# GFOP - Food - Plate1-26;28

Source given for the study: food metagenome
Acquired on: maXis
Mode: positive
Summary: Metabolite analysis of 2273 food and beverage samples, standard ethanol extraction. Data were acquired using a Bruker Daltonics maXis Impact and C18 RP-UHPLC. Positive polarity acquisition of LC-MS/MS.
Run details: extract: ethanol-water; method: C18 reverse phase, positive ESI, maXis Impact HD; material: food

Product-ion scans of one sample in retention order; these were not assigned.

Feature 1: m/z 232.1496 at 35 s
[84.083, 0.030], [85.028, 1.000], [86.032, 0.035], [86.095, 0.069], [110.070, 0.254],
[129.081, 0.028], [144.101, 0.171], [145.102, 0.032], [156.077, 0.285], [157.077, 0.047],
[173.080, 0.089], [232.152, 0.106]

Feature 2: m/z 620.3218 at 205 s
[141.101, 0.348], [156.076, 0.309], [169.096, 0.351], [255.146, 0.081], [331.951, 0.090],
[393.971, 0.179], [395.194, 0.105], [413.978, 0.129], [415.970, 0.141], [455.988, 0.162],
[475.994, 0.248], [477.989, 0.383], [481.240, 0.171], [487.751, 0.163], [488.253, 0.095],
[494.262, 0.080], [536.274, 0.162], [536.778, 0.151], [540.005, 1.000], [541.009, 0.097],
[558.017, 0.360], [584.803, 0.103]

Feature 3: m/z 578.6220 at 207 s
[70.065, 0.209], [98.059, 0.221], [110.070, 0.465], [126.053, 0.332], [141.101, 1.000],
[156.076, 0.707], [167.116, 0.143], [169.096, 0.803], [195.112, 0.241], [227.102, 0.164],
[255.144, 0.170], [266.150, 0.176], [298.139, 0.665], [395.192, 0.283], [396.153, 0.157],
[397.205, 0.146], [488.230, 0.159], [490.242, 0.164], [490.576, 0.153], [494.260, 0.212],
[495.221, 0.234], [522.591, 0.145]

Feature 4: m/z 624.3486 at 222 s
[157.096, 0.025], [185.091, 0.032], [455.984, 0.021], [475.993, 0.021], [477.988, 0.036],
[540.005, 0.104], [558.016, 0.038], [622.029, 1.000]

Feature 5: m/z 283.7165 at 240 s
[96.079, 0.090], [113.106, 0.127], [114.090, 1.000], [115.095, 0.054], [130.063, 0.036],
[145.046, 0.047], [202.110, 0.037], [206.162, 0.048], [209.165, 0.153], [210.164, 0.038],
[227.174, 0.048], [228.158, 0.059]

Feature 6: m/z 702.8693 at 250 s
[116.069, 0.843], [120.080, 1.000], [169.132, 0.619], [197.125, 0.539], [199.109, 0.156],
[292.128, 0.172], [312.187, 0.371], [313.191, 0.216], [439.698, 0.152], [448.206, 0.341],
[448.712, 0.421], [497.741, 0.250], [528.264, 0.162], [533.280, 0.196], [533.792, 0.162],
[547.783, 0.170], [595.801, 0.367], [596.306, 0.198], [644.008, 0.162]

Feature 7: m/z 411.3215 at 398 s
[133.062, 0.037], [184.075, 0.043], [216.074, 0.107], [411.323, 1.000]

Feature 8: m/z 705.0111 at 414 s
[530.982, 0.047], [705.012, 1.000]

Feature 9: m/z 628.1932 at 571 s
[73.047, 0.058], [149.045, 0.071], [167.053, 0.079], [223.062, 0.536], [224.063, 0.146],
[225.043, 0.174], [226.044, 0.064], [266.999, 0.101], [281.050, 0.117], [285.010, 0.312],
[286.012, 0.106], [299.060, 0.545], [300.063, 0.198], [301.059, 0.084], [355.070, 1.000],
[356.070, 0.403], [357.068, 0.266], [359.027, 0.232], [360.028, 0.059], [371.101, 0.312],
[372.099, 0.127], [429.092, 0.103]

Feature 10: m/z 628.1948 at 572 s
[167.054, 0.066], [223.063, 0.528], [224.062, 0.119], [225.042, 0.263], [226.043, 0.086],
[266.997, 0.061], [281.051, 0.104], [285.008, 0.387], [286.008, 0.100], [297.084, 0.063],
[299.061, 0.530], [300.061, 0.140], [301.056, 0.098], [341.020, 0.057], [355.070, 1.000],
[356.070, 0.298], [357.067, 0.180], [359.027, 0.234], [360.027, 0.089], [371.100, 0.234],
[373.090, 0.062], [429.086, 0.087]

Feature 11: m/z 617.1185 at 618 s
[223.064, 0.067], [225.046, 0.050], [227.044, 0.044], [281.051, 0.046], [297.082, 0.041],
[300.061, 0.077], [301.056, 0.065], [331.951, 0.087], [355.073, 0.041], [356.070, 0.045],
[357.064, 0.083], [373.966, 0.049], [393.972, 0.133], [413.977, 0.060], [415.969, 0.078],
[455.988, 0.107], [457.980, 0.045], [475.994, 0.142], [477.987, 0.224], [540.005, 0.645],
[558.014, 0.242], [617.118, 1.000]

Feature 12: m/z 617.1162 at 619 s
[125.992, 0.084], [223.065, 0.091], [225.043, 0.153], [287.946, 0.085], [289.944, 0.102],
[299.059, 0.167], [300.064, 0.137], [301.057, 0.124], [331.952, 0.085], [351.956, 0.108],
[353.959, 0.076], [357.067, 0.087], [393.973, 0.185], [413.974, 0.123], [415.972, 0.134],
[455.987, 0.168], [475.991, 0.279], [477.986, 0.310], [496.003, 0.074], [540.004, 1.000],
[558.016, 0.372], [617.116, 0.998]

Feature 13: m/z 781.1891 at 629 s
[223.063, 0.111], [224.061, 0.041], [225.055, 0.051], [285.010, 0.061], [286.008, 0.054],
[287.009, 0.040], [299.061, 0.161], [300.063, 0.053], [301.058, 0.099], [355.069, 0.208],
[356.071, 0.185], [357.067, 0.207], [358.067, 0.073], [359.029, 0.074], [360.028, 0.059],
[361.028, 0.064], [371.103, 0.056], [372.103, 0.051], [373.100, 0.051], [430.088, 0.037],
[431.084, 0.068], [781.188, 1.000]

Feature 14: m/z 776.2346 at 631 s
[149.044, 0.086], [167.053, 0.106], [223.063, 0.389], [225.041, 0.149], [281.050, 0.108],
[285.009, 0.203], [297.081, 0.096], [299.060, 0.631], [300.063, 0.134], [341.017, 0.102],
[355.069, 1.000], [356.071, 0.394], [357.068, 0.224], [359.026, 0.453], [360.028, 0.150],
[361.026, 0.097], [371.101, 0.365], [372.101, 0.155], [373.095, 0.118], [429.087, 0.193],
[430.088, 0.111], [445.119, 0.084]

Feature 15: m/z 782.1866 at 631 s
[167.052, 0.042], [184.071, 0.154], [224.064, 0.053], [225.043, 0.039], [225.065, 0.048],
[285.008, 0.066], [299.066, 0.086], [300.063, 0.071], [301.056, 0.072], [302.061, 0.043],
[355.070, 0.107], [356.066, 0.108], [357.067, 0.202], [358.067, 0.069], [359.028, 0.042],
[359.059, 0.041], [360.017, 0.040], [361.023, 0.055], [362.025, 0.059], [372.111, 0.045],
[373.098, 0.049], [782.189, 1.000]

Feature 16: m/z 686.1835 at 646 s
[190.902, 0.092], [223.064, 0.614], [224.063, 0.126], [225.043, 0.374], [226.043, 0.090],
[281.053, 0.202], [285.009, 0.267], [286.007, 0.077], [287.009, 0.065], [297.081, 0.127],
[299.062, 0.894], [300.062, 0.288], [301.056, 0.109], [303.021, 0.084], [355.070, 1.000],
[356.070, 0.453], [357.067, 0.218], [358.058, 0.071], [359.027, 0.277], [371.101, 0.138],
[429.090, 0.167], [430.088, 0.090]

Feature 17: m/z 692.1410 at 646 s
[190.900, 0.138], [223.064, 0.068], [224.060, 0.040], [287.003, 0.041], [301.063, 0.057],
[355.070, 0.092], [356.068, 0.060], [357.070, 0.115], [358.072, 0.063], [360.028, 0.041],
[430.082, 0.039], [692.138, 1.000]

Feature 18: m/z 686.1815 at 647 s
[190.900, 0.056], [223.062, 0.586], [224.063, 0.129], [225.044, 0.278], [226.041, 0.080],
[281.051, 0.196], [285.007, 0.268], [297.081, 0.143], [299.060, 0.763], [300.062, 0.268],
[301.060, 0.140], [303.023, 0.068], [355.069, 1.000], [356.069, 0.389], [357.067, 0.213],
[359.031, 0.146], [361.025, 0.052], [371.098, 0.195], [372.103, 0.055], [373.082, 0.107],
[429.093, 0.153], [430.094, 0.059]

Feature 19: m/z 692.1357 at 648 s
[190.901, 0.129], [223.063, 0.144], [224.063, 0.098], [285.014, 0.051], [287.005, 0.075],
[288.015, 0.047], [300.059, 0.050], [301.049, 0.055], [355.071, 0.064], [356.071, 0.093],
[357.065, 0.104], [358.067, 0.092], [692.137, 1.000]

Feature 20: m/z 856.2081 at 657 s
[223.062, 0.165], [225.041, 0.084], [285.008, 0.114], [299.061, 0.195], [300.063, 0.112],
[301.058, 0.153], [355.068, 0.328], [356.070, 0.273], [357.067, 0.427], [358.069, 0.171],
[359.030, 0.108], [360.029, 0.080], [361.026, 0.212], [371.099, 0.153], [372.101, 0.101],
[373.096, 0.150], [374.096, 0.068], [429.090, 0.079], [430.088, 0.066], [431.088, 0.131],
[432.087, 0.083], [856.210, 1.000]

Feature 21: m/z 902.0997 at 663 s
[99.081, 0.027], [417.241, 0.026], [475.293, 0.031], [533.325, 0.033], [591.361, 0.043],
[649.410, 0.032], [823.532, 0.044], [902.099, 1.000]

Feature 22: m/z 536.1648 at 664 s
[147.064, 0.059], [149.043, 0.271], [150.045, 0.040], [167.054, 0.254], [168.056, 0.043],
[223.063, 0.062], [225.041, 0.056], [239.094, 0.089], [281.049, 0.177], [282.050, 0.063],
[283.033, 0.037], [299.061, 1.000], [300.062, 0.263], [301.059, 0.156], [326.964, 0.055],
[344.975, 0.201], [345.976, 0.079], [359.027, 0.122], [360.027, 0.040], [415.036, 0.160],
[416.039, 0.069], [417.032, 0.039]

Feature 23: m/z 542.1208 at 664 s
[149.044, 0.036], [151.048, 0.014], [167.055, 0.031], [169.056, 0.022], [239.094, 0.012],
[282.049, 0.014], [283.053, 0.014], [299.064, 0.022], [300.060, 0.059], [301.057, 0.061],
[302.056, 0.030], [303.055, 0.017], [346.972, 0.021], [347.975, 0.018], [348.967, 0.011],
[417.030, 0.012], [418.037, 0.027], [542.122, 1.000]

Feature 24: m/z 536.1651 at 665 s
[73.046, 0.040], [147.065, 0.080], [149.044, 0.297], [150.045, 0.052], [167.054, 0.317],
[168.054, 0.042], [221.083, 0.043], [223.064, 0.076], [225.042, 0.102], [239.093, 0.112],
[281.049, 0.226], [282.052, 0.055], [299.061, 1.000], [300.061, 0.298], [301.058, 0.141],
[344.975, 0.207], [345.975, 0.081], [359.028, 0.135], [360.030, 0.040], [415.036, 0.181],
[416.035, 0.090], [417.035, 0.048]

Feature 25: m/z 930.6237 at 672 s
[87.045, 0.024], [577.510, 0.049], [578.515, 0.031], [591.374, 0.060], [603.542, 0.026],
[649.423, 0.034], [650.412, 0.029], [707.464, 0.038], [765.499, 0.030], [928.130, 0.031],
[928.650, 0.027], [930.618, 1.000]

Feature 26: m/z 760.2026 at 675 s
[223.062, 0.501], [224.064, 0.143], [225.042, 0.189], [281.050, 0.110], [285.010, 0.285],
[286.010, 0.089], [297.079, 0.124], [299.061, 0.723], [300.062, 0.171], [301.058, 0.108],
[341.015, 0.077], [355.068, 1.000], [356.070, 0.377], [357.067, 0.299], [359.030, 0.323],
[360.026, 0.099], [361.024, 0.081], [371.099, 0.323], [372.101, 0.116], [429.090, 0.223],
[430.093, 0.076], [757.026, 0.079]

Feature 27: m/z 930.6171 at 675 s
[87.044, 0.044], [200.126, 0.029], [577.520, 0.078], [591.381, 0.063], [707.451, 0.038],
[765.497, 0.060], [928.644, 0.040], [930.621, 1.000]

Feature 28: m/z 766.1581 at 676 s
[223.063, 0.121], [224.061, 0.086], [225.050, 0.275], [226.045, 0.093], [299.065, 0.308],
[300.061, 0.274], [301.057, 0.220], [355.066, 0.182], [356.069, 0.311], [357.068, 0.352],
[358.070, 0.214], [361.023, 0.144], [373.089, 0.085], [766.160, 1.000]

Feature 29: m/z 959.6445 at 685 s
[200.119, 0.035], [475.282, 0.030], [591.371, 0.029], [649.418, 0.034], [707.468, 0.035],
[765.492, 0.027], [823.539, 0.029], [957.173, 0.027], [957.666, 0.064], [959.638, 1.000]

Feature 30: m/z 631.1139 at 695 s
[629.355, 0.036], [631.114, 1.000]
